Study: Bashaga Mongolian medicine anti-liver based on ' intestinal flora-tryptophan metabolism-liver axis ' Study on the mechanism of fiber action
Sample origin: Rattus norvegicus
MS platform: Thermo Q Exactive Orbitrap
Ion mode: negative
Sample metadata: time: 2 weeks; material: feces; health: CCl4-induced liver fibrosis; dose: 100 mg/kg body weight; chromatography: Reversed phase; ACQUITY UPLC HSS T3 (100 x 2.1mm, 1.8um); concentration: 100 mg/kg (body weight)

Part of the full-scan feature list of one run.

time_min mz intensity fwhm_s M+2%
0.09 311.8515 5.1e4 65 -
0.20 307.8556 2.3e5 65 -
0.23 324.8457 1.3e5 65 -
0.52 116.9231 4.4e4 39 -
0.81 187.8496 8.7e4 65 -
0.81 246.8949 6.4e4 59 -
0.85 102.9474 1.3e5 65 -
0.85 245.9027 5.3e4 54 -
0.85 197.9056 4.8e4 52 -
0.85 420.8138 4.7e4 61 -
0.95 146.9374 5.5e5 67 -
1.06 152.8939 3.3e4 59 -
1.10 247.8987 1.2e5 23 -
1.10 155.8643 7.9e4 13 -
1.13 156.9618 4.0e5 15 -
1.13 292.8960 1.9e5 19 -
1.13 142.9824 7.7e4 15 -
1.13 320.8860 5.4e4 82 -
1.17 304.9078 5.6e5 15 31
1.17 389.8862 5.3e5 13 21
1.17 289.9370 5.0e5 13 -
1.17 533.8885 4.3e5 8 -
1.17 322.9163 4.1e5 17 -
1.17 412.8630 3.9e5 13 29
1.17 490.9159 3.8e5 8 -
1.17 375.9341 3.6e5 8 -
1.17 519.9098 3.6e5 8 -
1.17 148.9485 3.6e5 15 -
1.17 376.9098 3.3e5 8 -
1.17 384.9236 2.9e5 8 -
1.17 321.8981 2.7e5 15 -
1.17 458.8693 2.6e5 10 -
1.17 216.9683 2.5e5 8 -
1.17 460.8674 2.4e5 8 -
1.17 310.9335 2.2e5 8 -
1.17 184.9024 2.1e5 15 -
1.17 377.9315 1.8e5 8 -
1.17 314.8609 1.6e5 10 -
1.17 519.8438 1.3e5 10 -
1.17 200.9734 1.3e5 10 -
1.17 428.8410 1.3e5 8 -
1.17 434.8663 1.3e5 10 -
1.17 361.8911 1.3e5 10 -
1.17 231.9089 1.0e5 15 -
1.17 293.9041 1.0e5 13 -
1.17 318.8911 1.0e5 6 -
1.17 374.9213 9.5e4 8 -
1.17 322.9412 9.5e4 8 -
1.17 232.9229 9.5e4 17 -
1.17 118.9649 8.6e4 13 -
1.17 317.9166 7.5e4 17 -
1.20 146.9600 5.4e5 15 -
1.20 588.9029 5.3e5 8 -
1.20 293.9438 4.9e5 15 -
1.20 541.8993 4.8e5 8 -
1.20 270.9431 4.6e5 10 80
1.20 234.9346 3.2e5 10 -
1.20 344.8887 3.0e5 8 -
1.20 230.9083 2.6e5 13 -
1.20 420.9204 2.5e5 8 -
1.20 147.9726 2.3e5 15 -
1.20 378.9069 1.9e5 8 -
1.20 236.9320 1.8e5 8 -
1.20 256.9637 1.7e5 8 -
1.20 443.9096 1.6e5 8 -
1.20 376.9351 1.6e5 8 -
1.20 406.9100 1.5e5 8 -
1.20 286.9206 1.4e5 8 -
1.20 150.9458 1.3e5 15 -
1.20 186.9725 1.3e5 13 -
1.20 300.9534 1.3e5 8 -
1.20 345.8892 1.2e5 15 -
1.20 292.9292 1.2e5 10 -
1.20 228.9687 1.2e5 13 -
1.20 278.9073 1.1e5 15 -
1.20 422.8856 1.0e5 8 -
1.20 317.8946 1.0e5 8 -
1.20 358.9204 9.7e4 15 -
1.24 164.9628 4.4e5 17 -
1.24 316.8938 2.4e5 17 -
1.24 148.9679 2.2e5 17 -
1.24 278.9147 1.9e5 15 -
1.24 405.8635 1.8e5 10 -
1.24 131.9777 1.7e5 15 -
1.24 165.9389 1.5e5 15 -
1.24 164.9339 1.4e5 15 -
1.24 459.8702 1.4e5 13 -
1.24 338.8885 1.1e5 17 -
1.24 303.9115 9.0e4 13 -
1.24 231.9157 8.9e4 17 -
1.24 294.8796 8.6e4 17 -
1.24 128.9666 8.5e4 15 -
1.24 136.9387 7.6e4 17 -
1.24 247.9107 6.7e4 17 -
1.24 185.9028 6.2e4 17 -
1.24 315.8731 6.1e4 15 -
1.24 188.9882 4.9e4 17 -
1.24 294.8930 3.8e4 10 -
1.27 116.9196 3.8e5 19 -
1.27 225.8966 3.8e5 8 -
